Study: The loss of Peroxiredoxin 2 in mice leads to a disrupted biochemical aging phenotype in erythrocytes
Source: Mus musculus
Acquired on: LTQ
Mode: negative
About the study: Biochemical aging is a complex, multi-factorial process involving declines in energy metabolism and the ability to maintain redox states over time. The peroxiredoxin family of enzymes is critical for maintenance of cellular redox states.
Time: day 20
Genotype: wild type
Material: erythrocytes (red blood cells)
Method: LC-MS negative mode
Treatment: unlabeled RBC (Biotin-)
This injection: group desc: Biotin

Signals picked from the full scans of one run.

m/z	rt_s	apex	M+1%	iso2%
315.5	418	1.0e3	-	-
363.4	420	9.6e2	-	-
262.1	421	9.3e2	-	-
260.9	421	1.0e3	-	-
329.2	422	1.3e3	-	-
328.2	422	1.0e3	-	-
286.2	423	1.3e3	-	-
328.8	423	1.2e3	-	-
222.1	424	9.8e2	-	-
282.6	425	1.3e3	-	-
316.6	425	2.4e3	-	-
120.3	426	4.6e3	-	-
206.0	426	1.3e3	-	-
287.2	426	1.4e3	-	-
315.2	426	1.1e3	-	-
293.1	426	9.9e2	-	-
314.5	427	1.2e3	-	-
288.4	427	1.2e3	-	-
295.1	427	9.6e2	-	-
111.3	427	2.4e3	-	-
333.5	428	1.0e3	-	-
224.1	429	1.3e3	-	-
278.2	429	1.2e3	-	-
274.1	429	1.1e3	-	-
290.3	429	9.3e2	-	-
350.6	430	1.1e3	-	-
294.8	430	1.0e3	-	-
268.3	431	1.0e3	-	-
363.1	432	1.2e3	-	-
260.0	436	1.2e3	-	-
286.8	437	1.8e3	-	-
313.0	437	9.2e2	-	-
406.9	438	1.3e3	-	-
204.2	439	1.3e3	-	-
314.4	440	1.3e3	-	-
328.6	441	1.1e3	-	-
350.5	442	1.0e3	-	-
248.2	443	9.8e2	-	-
332.1	444	9.4e2	-	-
216.5	447	1.7e3	-	-
